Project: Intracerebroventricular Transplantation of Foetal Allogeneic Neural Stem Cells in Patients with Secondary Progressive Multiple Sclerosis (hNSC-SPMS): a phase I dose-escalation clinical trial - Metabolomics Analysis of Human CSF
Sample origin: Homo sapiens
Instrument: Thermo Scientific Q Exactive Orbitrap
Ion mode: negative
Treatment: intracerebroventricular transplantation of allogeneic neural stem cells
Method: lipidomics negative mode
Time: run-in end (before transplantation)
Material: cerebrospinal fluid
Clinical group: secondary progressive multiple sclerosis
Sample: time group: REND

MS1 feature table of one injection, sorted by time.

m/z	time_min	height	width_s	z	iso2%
656.0678	2.96	3.6e4	3	-	-
184.0972	2.96	3.3e4	15	-	-
139.0866	2.96	3.3e4	40	-	-
159.9747	2.96	3.1e4	42	-	-
299.0510	2.97	5.2e4	4	-	-
655.0674	2.97	3.9e4	8	-	-
286.1664	2.97	3.7e4	44	-	-
283.7614	2.97	3.6e4	2	-	-
236.1402	2.97	3.3e4	31	-	-
165.2608	2.97	3.3e4	3	-	-
282.7658	2.97	2.1e4	3	-	-
238.6730	2.97	1.6e4	3	-	-
685.1157	2.98	5.9e4	13	-	-
269.1511	2.98	4.8e4	47	-	-
425.2768	2.98	4.8e4	6	1	-
221.1293	2.98	3.8e4	34	-	-
207.1134	2.98	3.6e4	50	-	-
239.1401	2.98	3.0e4	34	-	-
201.9358	2.98	2.7e4	5	-	-
248.1406	2.98	2.7e4	40	-	-
613.0759	2.99	4.0e4	4	-	-
262.1560	2.99	2.7e4	18	-	-
351.2515	2.99	2.4e4	2	-	-
209.0928	2.99	2.0e4	5	-	-
659.0267	2.99	3.5e4	4	-	-
241.1559	2.99	1.8e4	43	-	-
163.0868	3.00	4.5e4	43	-	-
467.2860	3.00	3.8e4	5	-	-
895.1553	3.00	3.7e4	6	-	-
895.4046	3.00	3.2e4	5	-	-
441.2535	3.00	2.8e4	3	-	-
404.0933	3.00	1.6e4	2	-	-
242.1398	3.00	1.4e4	42	-	-
253.0752	3.01	9.1e4	5	-	-
803.1067	3.01	6.7e4	10	-	-
226.1445	3.01	3.8e4	47	-	-
523.3260	3.01	2.9e4	3	-	-
130.0399	3.01	2.9e4	20	-	-
598.1303	3.01	2.6e4	5	-	-
571.1118	3.01	7.4e4	8	1	57
150.0663	3.01	6.6e4	46	-	-
641.1070	3.01	4.1e4	7	1	54
305.9639	3.01	4.1e4	5	-	-
376.0428	3.01	3.2e4	7	-	-
538.1323	3.01	2.8e4	6	-	-
715.1811	3.01	2.2e4	5	-	-
284.1700	3.01	2.1e4	4	-	-
551.1112	3.02	1.0e5	4	1	-
771.1160	3.02	7.7e4	8	-	-
772.1169	3.02	6.5e4	6	1	38
274.9720	3.02	5.0e4	5	-	-
681.1496	3.02	4.0e4	5	-	-
726.1269	3.02	3.4e4	7	-	-
703.1436	3.02	3.4e4	7	-	-
725.1260	3.02	3.3e4	7	-	-
739.0464	3.02	3.3e4	4	-	-
343.0530	3.02	2.7e4	4	-	-
505.1061	3.02	2.5e4	5	-	-
317.0187	3.02	2.3e4	4	-	-
250.1561	3.02	2.1e4	16	-	-
163.0606	3.02	1.8e4	5	-	-
205.1592	3.02	1.5e4	21	-	-
733.0658	3.03	7.9e4	16	-	-
539.0932	3.03	5.9e4	5	1	-
589.0699	3.03	5.2e4	5	-	-
389.0582	3.03	4.3e4	4	-	-
693.1236	3.03	3.4e4	3	-	-
353.3430	3.03	2.7e4	6	-	-
1149.2750	3.03	2.7e4	2	1	-
680.1546	3.03	2.7e4	3	-	-
700.1478	3.03	2.7e4	3	-	-
694.1256	3.03	2.5e4	4	1	-
166.0466	3.03	1.6e4	3	-	-
174.9916	3.03	1.5e4	3	-	-
265.1560	3.03	1.5e4	34	-	-
743.1906	3.04	7.5e4	6	1	59
657.1413	3.04	5.4e4	4	-	-
804.1071	3.04	4.8e4	8	-	-
805.1060	3.04	4.3e4	7	1	-
658.1402	3.04	3.7e4	4	-	-
479.0724	3.04	3.7e4	7	-	-
699.1481	3.04	3.5e4	4	-	-
167.0436	3.04	3.2e4	4	-	-
450.0792	3.04	2.9e4	4	-	-
659.1379	3.04	2.6e4	3	-	-
208.1086	3.04	2.6e4	43	-	-
243.0533	3.04	2.5e4	4	-	-
654.0887	3.04	2.5e4	15	-	-
414.9974	3.04	2.4e4	7	-	-
438.0258	3.04	2.2e4	6	-	-
161.0711	3.04	2.1e4	26	-	-
246.1248	3.04	1.9e4	4	-	-
185.0924	3.04	1.9e4	5	-	-
403.0925	3.05	6.3e4	13	1	-
222.1245	3.05	4.0e4	45	-	-
710.1651	3.05	3.8e4	8	1	-
284.1620	3.05	3.0e4	25	-	-
563.1305	3.05	2.5e4	6	-	-
753.1022	3.05	2.1e4	4	-	-
701.1664	3.05	1.8e4	4	-	-
191.0820	3.05	1.8e4	28	-	-
417.1927	3.05	1.6e4	5	-	-
438.8228	3.05	1.4e4	12	-	-
1283.2413	3.05	7.9e4	4	1	96
202.0290	3.05	4.0e4	9	-	-
491.9984	3.05	3.2e4	7	-	-
211.1449	3.05	3.2e4	54	-	-
717.1051	3.05	2.5e4	4	-	-
682.1490	3.05	2.3e4	3	-	-
738.0925	3.05	2.2e4	4	-	-
884.1125	3.05	2.1e4	3	-	-
525.1329	3.05	2.1e4	2	-	-
507.0858	3.05	1.8e4	8	-	-
492.9954	3.05	1.7e4	4	-	-
168.0401	3.05	1.5e4	4	-	-
748.1687	3.06	6.8e4	5	1	-
821.1169	3.06	6.4e4	8	1	-
831.0836	3.06	5.4e4	4	1	61
209.1291	3.06	4.9e4	84	-	-
411.3483	3.06	2.9e4	11	-	-
161.0447	3.06	2.1e4	29	-	-
234.1249	3.06	2.0e4	26	-	-
164.0708	3.06	1.4e4	45	-	-
683.1737	3.07	5.8e4	5	-	-
297.2800	3.07	3.5e4	9	-	-
584.0484	3.07	1.9e4	2	-	-
135.0552	3.07	1.8e4	22	-	-
150.0550	3.07	1.5e4	35	-	-
223.3754	3.08	6.1e4	5	-	-
756.1350	3.08	4.3e4	4	1	-
684.1738	3.08	4.3e4	5	-	-
167.0898	3.08	2.2e4	35	-	-
220.1091	3.08	2.0e4	16	-	-
239.4448	3.08	2.0e4	6	-	-
165.2611	3.08	1.9e4	3	-	-
202.0981	3.09	1.4e4	44	-	-
222.6841	3.10	3.7e4	5	-	-
460.0940	3.10	2.5e4	3	-	-
222.6793	3.10	4.0e4	8	-	-
460.0786	3.10	2.5e4	6	-	-
251.1401	3.10	1.4e4	6	-	-
238.6725	3.10	1.3e4	6	-	-
729.1422	3.11	6.7e4	5	1	45
270.1464	3.11	1.7e4	38	-	-
267.1354	3.11	1.0e4	7	-	-
715.1266	3.11	9.9e3	2	-	-
205.0977	3.12	1.5e4	29	-	-
270.2157	3.12	1.4e4	7	-	-
375.2938	3.12	1.3e4	7	-	-
317.0372	3.12	1.1e4	3	-	-
196.1086	3.12	1.0e4	6	-	-
367.3585	3.12	3.5e4	6	-	-
179.0559	3.12	1.5e4	19	-	-
281.1512	3.12	1.1e4	22	-	-
200.1733	3.12	1.0e4	14	-	-
797.1274	3.13	3.2e4	7	-	-
721.1269	3.13	2.5e4	3	1	101
524.1122	3.13	2.1e4	8	-	-
387.0615	3.13	1.6e4	5	-	-
800.1254	3.13	1.6e4	5	-	-
259.1219	3.13	1.2e4	17	-	-
191.0931	3.13	1.0e4	6	-	-
150.9878	3.13	8.9e3	8	-	-
667.1420	3.14	3.8e4	7	1	-
748.1400	3.14	3.7e4	10	1	52
233.1295	3.14	1.3e4	9	-	-
453.1691	3.14	9.7e3	3	-	-
820.1880	3.15	8.7e4	4	1	50
793.1689	3.15	4.2e4	4	1	100
803.1978	3.15	3.1e4	4	-	-
625.1494	3.15	2.8e4	5	1	-
884.1142	3.15	1.3e4	6	-	-
459.3276	3.15	1.2e4	9	-	-
229.1091	3.15	1.0e4	4	-	-
245.1508	3.15	9.7e3	8	-	-
173.0712	3.15	9.7e3	11	-	-
246.1249	3.15	9.3e3	13	-	-
132.0443	3.15	9.3e3	5	-	-
224.0321	3.15	7.3e4	8	-	-
311.2959	3.15	6.7e4	9	1	-
579.0708	3.15	2.9e4	14	-	-
804.1973	3.15	2.8e4	4	1	-
688.1455	3.15	2.1e4	3	-	-
132.0555	3.15	9.5e3	5	-	-
656.0686	3.15	9.2e3	3	-	-
337.3117	3.17	9.6e4	5	1	-
761.1502	3.17	1.5e4	3	-	-
238.1448	3.17	9.7e3	3	-	-
824.1472	3.18	3.6e4	5	1	62
799.1254	3.18	3.2e4	6	-	-
798.1279	3.18	2.5e4	6	-	-
425.3638	3.18	3.2e4	9	-	-
223.1085	3.18	1.3e4	49	-	-
174.0665	3.18	8.6e3	4	-	-
803.1614	3.21	4.9e4	5	1	56
789.1459	3.21	1.5e4	4	1	76
231.0904	3.21	8.8e3	9	-	-
521.1016	3.22	1.9e4	4	-	-
215.0927	3.22	8.3e3	4	-	-
180.0772	3.22	7.8e3	3	-	-
653.0875	3.22	4.1e4	14	-	-
655.0894	3.22	1.4e4	5	-	-
142.0863	3.22	1.0e4	8	-	-
178.0866	3.22	7.3e3	2	-	-
227.0288	3.22	6.9e3	3	-	-
146.9649	3.23	8.0e4	53	-	-
325.3114	3.23	2.2e4	12	-	-
857.0942	3.23	1.4e4	6	-	-
858.0953	3.23	1.3e4	5	-	-
749.1361	3.23	1.1e4	4	-	-
255.1718	3.23	1.1e4	26	-	-
179.0931	3.23	8.7e3	5	-	-
187.1082	3.23	8.5e3	3	-	-
313.1775	3.23	7.5e3	3	-	-
806.1354	3.24	6.5e4	7	1	53
779.1168	3.24	2.3e4	8	1	108
439.3793	3.24	1.8e4	12	-	-
957.1527	3.24	1.7e4	6	1	-
859.0920	3.24	1.4e4	6	-	-
894.2061	3.24	1.4e4	4	-	-
285.2712	3.24	8.5e3	4	-	-
235.1201	3.24	8.0e3	3	-	-
893.1576	3.25	5.9e4	8	1	77
806.1031	3.25	1.3e4	4	-	-
533.1559	3.26	5.9e4	4	1	36
222.6786	3.26	1.6e4	3	-	-
956.1545	3.26	1.3e4	6	-	-
511.3594	3.26	9.1e3	4	-	-
223.3759	3.27	3.0e4	3	-	-
166.0978	3.27	1.5e4	43	-	-
182.1180	3.27	9.9e3	21	-	-
222.6835	3.27	2.0e4	3	-	-
182.0928	3.27	1.3e4	35	-	-
280.1670	3.27	8.3e3	3	-	-
183.1021	3.28	1.0e4	23	-	-
238.1561	3.28	8.9e3	10	-	-
202.1444	3.28	8.8e3	6	-	-
173.0814	3.28	8.4e3	3	-	-
281.1875	3.29	9.5e3	13	-	-
743.1921	3.29	9.4e4	6	1	55
131.0603	3.29	9.3e3	8	-	-
339.3270	3.30	5.3e4	6	1	-
376.9879	3.30	3.2e4	30	-	-
341.2083	3.30	1.2e4	31	-	-
199.1085	3.30	1.1e4	38	-	-
191.0933	3.30	8.2e3	7	-	-
288.1820	3.31	2.2e4	83	-	-
730.1786	3.31	1.4e4	8	-	-
160.0970	3.31	1.3e4	34	-	-
196.1086	3.31	1.3e4	33	-	-
132.0556	3.31	1.1e4	11	-	-
184.0096	3.31	9.9e3	9	-	-
144.1019	3.31	9.3e3	10	-	-
232.1554	3.31	8.7e3	5	-	-
178.0867	3.31	7.5e3	3	-	-
683.1732	3.32	9.6e4	7	1	45
393.9630	3.32	2.1e4	28	-	-
392.9657	3.32	1.9e4	30	-	-
453.3953	3.32	1.9e4	4	-	-
317.9767	3.32	1.7e4	23	-	-
731.1766	3.32	1.3e4	3	-	-
171.0767	3.32	1.0e4	5	-	-
189.1028	3.32	9.4e3	16	-	-
345.0344	3.32	4.0e4	27	-	-
719.1499	3.32	3.3e4	5	1	84
365.0321	3.32	2.2e4	19	-	-
346.0015	3.32	1.3e4	18	-	-
245.1509	3.32	1.2e4	33	-	-
525.1339	3.32	9.8e3	3	-	-
261.0295	3.32	9.1e3	6	-	-
171.0141	3.32	8.6e3	6	-	-
238.1198	3.32	8.5e3	5	-	-
352.9333	3.32	8.4e3	4	-	-
229.1444	3.32	8.3e3	6	-	-
299.0066	3.33	5.7e4	26	-	-
746.1695	3.33	4.9e4	5	1	66
361.0121	3.33	2.5e4	28	-	-
154.0976	3.33	1.6e4	50	-	-
240.1607	3.33	1.3e4	28	-	-
316.9791	3.33	1.2e4	26	-	-
221.9579	3.33	9.4e3	6	-	-
168.0019	3.33	8.0e3	2	-	-
177.0662	3.33	7.8e3	4	-	-
329.0220	3.34	4.6e4	24	-	-
441.0180	3.34	2.4e4	24	-	-
229.9295	3.34	2.0e4	26	-	-
331.0194	3.34	1.3e4	22	-	-
198.1243	3.34	1.3e4	36	-	-
204.1237	3.34	9.3e3	13	-	-
377.9855	3.35	3.0e4	25	-	-
285.0267	3.35	1.7e4	23	-	-
132.0443	3.35	9.3e3	10	-	-
238.9898	3.35	4.2e4	29	-	-
269.0134	3.35	3.2e4	24	-	-
353.3430	3.35	3.2e4	7	-	-
284.9909	3.35	1.8e4	25	-	-
227.1400	3.35	1.4e4	47	-	-
400.9987	3.35	1.4e4	25	-	-
195.0771	3.35	1.2e4	27	-	-
173.0713	3.35	9.1e3	4	-	-
525.1126	3.35	8.7e3	4	-	-
344.9994	3.36	6.4e4	24	-	-
189.0068	3.36	3.0e4	27	-	-
172.9935	3.36	1.9e4	22	-	-
330.0235	3.36	1.3e4	24	-	-
194.1181	3.36	1.3e4	30	-	-
467.4110	3.36	1.2e4	5	-	-
315.0063	3.36	1.1e4	12	-	-
267.1355	3.36	9.6e3	8	-	-
191.9833	3.37	3.2e4	68	-	-
378.9842	3.37	2.1e4	27	-	-
210.1245	3.37	1.8e4	40	-	-
222.6792	3.37	1.7e4	4	-	-
381.0106	3.37	1.6e4	21	-	-
203.0592	3.37	1.1e4	25	-	-
171.1212	3.37	1.0e4	2	-	-
141.0522	3.37	1.0e4	12	-	-
233.1295	3.37	9.8e3	12	-	-
195.0176	3.37	9.2e3	8	-	-
360.0173	3.38	3.4e4	27	-	-
188.0099	3.38	2.1e4	25	-	-
177.9675	3.38	1.9e4	34	-	-
185.0814	3.38	1.2e4	23	-	-
427.0026	3.38	1.2e4	13	-	-
140.0819	3.38	1.1e4	4	-	-
251.1403	3.38	1.1e4	16	-	-
243.1352	3.38	1.0e4	13	-	-
351.0165	3.38	9.4e3	8	-	-
212.1403	3.38	8.9e3	6	-	-
425.0406	3.39	1.8e4	20	-	-
330.9838	3.39	1.7e4	25	-	-
243.9532	3.39	1.6e4	47	-	-
645.1309	3.39	9.9e3	12	-	-
174.0665	3.39	8.4e3	3	-	-
380.9659	3.39	8.4e3	2	-	-
222.9768	3.39	3.6e4	28	-	-
177.1026	3.39	1.7e4	48	-	-
346.0121	3.39	1.5e4	26	-	-
304.9797	3.39	1.2e4	9	-	-
142.0192	3.39	9.6e3	10	-	-
202.1444	3.39	9.6e3	20	-	-
205.1594	3.39	8.4e3	10	-	-
271.9409	3.40	2.4e4	31	-	-
520.3936	3.40	1.8e4	20	-	-
222.6838	3.40	1.2e4	3	-	-
321.0507	3.40	1.1e4	6	-	-
177.0663	3.40	9.2e3	4	-	-
220.9601	3.40	8.9e3	6	-	-
473.2187	3.40	7.7e3	3	-	-
533.3525	3.40	4.0e4	24	1	-
194.9813	3.40	3.4e4	26	-	-
261.1458	3.40	1.8e4	88	-	-
360.9771	3.40	1.7e4	31	-	-
272.1507	3.40	1.1e4	29	-	-
167.0193	3.40	1.1e4	19	-	-
180.0772	3.40	8.7e3	10	-	-
362.9725	3.40	8.6e3	8	-	-
318.9947	3.41	2.2e4	26	-	-
386.9835	3.41	1.1e4	13	-	-
250.1199	3.41	9.8e3	14	-	-
367.3585	3.42	5.4e4	7	1	-
143.9904	3.42	1.2e4	24	-	-
142.0863	3.42	1.1e4	22	-	-
551.0331	3.42	1.0e4	4	-	-
176.9596	3.42	9.0e3	14	-	-
185.0301	3.42	8.8e3	5	-	-
139.0502	3.43	9.3e3	16	-	-
224.0323	3.43	6.3e4	33	-	-
237.9923	3.43	3.8e4	28	-	-
174.9917	3.43	2.8e4	38	-	-
237.0288	3.43	2.4e4	30	-	-
254.9486	3.43	1.9e4	23	-	-
317.0042	3.43	1.1e4	17	-	-
232.9979	3.43	8.8e3	5	-	-
511.3589	3.44	1.4e4	13	-	-
231.1432	3.44	1.4e4	49	-	-
211.9189	3.44	1.3e4	26	-	-
818.5933	3.44	9.7e3	3	-	-
555.3762	3.44	8.6e3	6	-	-
337.2366	3.45	2.0e4	42	-	-
188.9713	3.45	1.6e4	30	-	-
364.9887	3.45	1.2e4	23	-	-
270.2160	3.45	1.2e4	5	-	-
171.0657	3.45	9.5e3	6	-	-
187.1334	3.45	7.6e3	2	-	-
381.3742	3.46	2.6e4	5	-	-
157.0610	3.46	2.5e4	83	-	-
127.0865	3.46	1.4e4	76	-	-
143.0815	3.46	1.2e4	52	-	-
286.2029	3.46	1.2e4	20	-	-
229.1444	3.46	9.8e3	9	-	-
169.0862	3.46	9.0e3	20	-	-
189.9838	3.46	1.8e4	28	-	-
194.0930	3.46	1.3e4	42	-	-
501.0267	3.46	1.2e4	18	-	-
519.3912	3.47	4.5e4	19	-	-
509.3621	3.47	3.7e4	15	1	-
394.9817	3.47	2.1e4	27	-	-
203.9904	3.47	1.1e4	21	-	-
200.1734	3.47	9.4e3	6	-	-
